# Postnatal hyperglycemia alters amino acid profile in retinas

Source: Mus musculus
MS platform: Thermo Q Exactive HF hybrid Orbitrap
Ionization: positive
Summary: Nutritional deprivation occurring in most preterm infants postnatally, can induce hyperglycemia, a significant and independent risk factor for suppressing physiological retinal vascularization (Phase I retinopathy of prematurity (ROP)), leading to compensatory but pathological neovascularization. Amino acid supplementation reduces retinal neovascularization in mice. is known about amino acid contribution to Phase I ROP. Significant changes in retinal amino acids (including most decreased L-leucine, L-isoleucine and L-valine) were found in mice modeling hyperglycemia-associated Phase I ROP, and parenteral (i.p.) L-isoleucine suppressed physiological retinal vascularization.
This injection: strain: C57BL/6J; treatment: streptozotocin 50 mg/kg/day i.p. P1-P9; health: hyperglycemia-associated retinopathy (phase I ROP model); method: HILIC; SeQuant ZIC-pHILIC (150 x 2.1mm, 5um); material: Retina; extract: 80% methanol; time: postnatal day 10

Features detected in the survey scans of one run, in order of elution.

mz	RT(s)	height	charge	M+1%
132.1842	653	4.2e5	-	-
279.2497	653	2.5e5	-	-
115.0505	655	4.0e5	-	-
131.9851	655	4.0e5	-	-
131.9741	655	3.1e5	-	-
651.3187	655	2.3e5	-	-
115.4049	655	1.7e5	-	-
131.8938	656	4.3e5	-	-
131.8927	656	3.9e5	-	-
131.6569	658	3.0e5	-	-
353.4276	658	2.4e5	-	-
461.6151	658	2.2e5	-	-
287.1459	659	3.5e5	-	-
157.0769	659	2.4e5	-	-
100.5295	659	1.7e5	-	-
69.8118	659	1.7e5	-	-
235.0249	659	1.7e5	-	-
78.2665	659	1.4e5	-	-
904.7686	660	2.6e5	-	-
115.4032	660	1.9e5	-	-
353.4237	662	2.9e5	-	-
90.0713	662	2.3e5	-	-
226.1913	662	2.0e5	-	-
88.3552	662	1.6e5	-	-
72.0562	663	3.7e5	-	-
90.0708	663	3.1e5	-	-
628.3134	663	2.7e5	-	-
186.9348	663	2.0e5	-	-
198.0428	663	1.8e5	-	-
100.5288	663	1.6e5	-	-
115.0699	665	2.8e5	-	-
361.1647	665	2.0e5	-	-
88.3562	667	1.7e5	-	-
115.4041	667	1.7e5	-	-
69.8124	667	1.6e5	-	-
90.0400	669	3.3e5	-	-
90.0919	669	3.1e5	-	-
461.6207	669	2.0e5	-	-
773.0758	670	1.5e5	-	-
171.1126	672	2.3e5	-	-
192.0499	672	1.0e5	-	-
118.0794	673	2.7e5	-	-
164.0844	673	1.8e5	-	-
186.1057	673	1.2e5	-	-
174.0871	675	3.9e5	-	-
146.9804	675	3.7e5	-	-
157.0735	675	2.3e5	-	-
552.0831	675	2.0e5	-	-
427.0684	675	2.0e5	-	-
156.0420	676	1.5e5	-	-
252.0351	679	3.2e5	-	-
469.0759	679	2.6e5	-	-
126.0736	679	2.6e5	-	-
594.0905	679	1.9e5	-	-
147.2037	679	1.8e5	-	-
473.1197	679	1.7e5	-	-
102.0746	679	1.5e5	-	-
230.1397	679	9.2e4	-	-
719.1042	679	6.7e4	-	-
84.0588	681	3.8e5	-	-
683.1350	681	3.7e5	-	-
524.1158	681	3.1e5	-	-
860.1149	681	2.6e5	-	-
147.2051	681	2.5e5	-	-
130.1032	681	2.0e5	-	-
151.0532	681	1.9e5	-	-
876.1098	681	1.9e5	-	-
523.0478	681	1.8e5	-	-
631.1395	681	1.8e5	-	-
768.1222	681	1.7e5	-	-
558.1203	681	1.7e5	-	-
367.1495	681	1.7e5	-	-
147.5675	681	1.5e5	-	-
128.0441	681	1.5e5	-	-
985.1289	681	1.5e5	-	-
394.0749	681	1.4e5	-	-
186.9363	681	1.3e5	-	-
362.0516	681	1.0e5	-	-
304.1612	681	9.9e4	-	-
125.6338	681	9.8e4	-	-
634.5935	681	7.1e4	-	-
111.0267	683	3.3e5	-	-
179.0481	683	2.1e5	-	-
395.0731	683	1.9e5	-	-
295.0261	683	1.9e5	-	-
219.0972	683	1.5e5	-	-
753.0914	683	1.5e5	-	-
111.0243	683	1.4e5	-	-
143.0177	683	1.4e5	-	-
904.7843	683	1.4e5	-	-
112.0396	683	1.2e5	-	-
115.4038	683	9.5e4	-	-
126.4123	683	9.5e4	-	-
506.1254	685	4.0e5	-	-
133.0602	685	3.3e5	-	-
250.9636	685	3.1e5	-	-
398.0327	685	2.6e5	-	-
150.0840	685	1.8e5	-	-
230.1213	685	1.6e5	-	-
127.9917	685	1.5e5	-	-
146.0606	685	1.4e5	-	-
147.5696	685	1.3e5	-	-
897.1639	685	1.3e5	-	-
167.0095	685	1.2e5	-	-
307.9943	685	1.0e5	-	-
130.1571	685	1.0e5	-	-
310.2583	685	9.5e4	-	-
171.0357	685	9.2e4	-	-
645.1022	685	8.1e4	-	-
109.9857	685	7.5e4	-	-
364.2687	685	7.2e4	-	-
101.0529	685	5.8e4	-	-
84.0314	686	4.2e5	-	-
146.9472	686	2.5e5	-	-
543.1750	686	2.4e5	-	-
125.0712	686	1.8e5	-	-
808.1491	686	1.4e5	-	-
147.1169	686	1.2e5	-	-
454.0937	686	5.7e4	-	-
252.0355	688	3.4e5	-	-
191.0659	688	2.5e5	-	-
125.9989	688	1.5e5	-	-
171.1166	688	1.1e5	-	-
307.9918	688	9.6e4	-	-
419.0873	688	7.9e4	-	-
87.0446	689	3.6e5	-	-
169.0582	689	3.1e5	-	-
146.5873	689	1.6e5	-	-
130.4583	689	9.2e4	-	-
230.1397	691	1.2e5	-	-
258.0750	691	1.1e5	-	-
246.0215	691	1.0e5	-	-
425.0439	691	8.7e4	-	-
358.1639	693	2.4e5	-	-
130.1040	693	1.8e5	-	-
85.0290	693	1.8e5	-	-
124.0872	693	1.2e5	-	-
85.0420	693	1.0e5	-	-
525.1006	693	7.7e4	-	-
384.1145	694	2.3e5	-	-
147.0460	695	3.8e5	-	-
361.1825	695	2.0e5	-	-
648.1192	695	1.9e5	-	-
398.0892	695	1.6e5	-	-
87.0589	697	1.7e5	-	-
545.1426	697	7.9e4	-	-
149.0573	699	3.8e5	-	-
105.0679	699	2.7e5	-	-
288.0743	699	2.5e5	-	-
131.0339	699	2.2e5	-	-
132.1047	699	1.7e5	-	-
295.1134	699	1.5e5	-	-
229.0849	699	1.2e5	-	-
288.1186	700	1.8e5	-	-
136.0636	700	1.8e5	-	-
87.0559	700	1.6e5	-	-
434.1026	700	1.6e5	-	-
177.0998	700	1.4e5	-	-
88.3565	700	7.1e4	-	-
87.0590	702	3.6e5	-	-
456.0844	702	2.1e5	-	-
315.1425	702	2.1e5	-	-
89.0554	702	1.7e5	-	-
252.1438	702	1.5e5	-	-
184.7610	702	1.5e5	-	-
359.1685	702	1.4e5	-	-
491.1570	702	1.1e5	-	-
251.1233	702	1.0e5	-	-
331.0694	703	3.4e5	-	-
86.0747	703	3.4e5	-	-
166.0264	703	2.9e5	-	-
148.1579	703	2.2e5	-	-
156.0418	703	2.1e5	-	-
331.1262	703	1.9e5	-	-
183.3843	703	1.8e5	-	-
184.7651	703	1.6e5	-	-
207.0583	703	1.1e5	-	-
78.2675	703	8.6e4	-	-
115.4047	703	7.3e4	-	-
75.1005	703	3.9e4	-	-
104.1285	705	3.8e5	-	-
104.1072	705	2.2e5	-	-
103.9941	705	1.3e5	-	-
367.2638	705	1.0e5	-	-
184.1355	705	7.6e4	-	-
68.0502	706	4.3e5	-	-
104.0129	706	3.4e5	-	-
353.1079	706	2.9e5	-	-
339.1077	706	2.4e5	-	-
263.0499	706	2.1e5	-	-
120.1021	706	1.7e5	-	-
183.3880	706	1.6e5	-	-
184.3751	706	1.4e5	-	-
904.7786	706	1.3e5	-	-
104.1476	706	1.2e5	-	-
145.0970	706	1.2e5	-	-
353.4292	706	1.1e5	-	-
103.9954	706	9.2e4	-	-
104.0575	706	8.1e4	-	-
359.1210	706	7.5e4	-	-
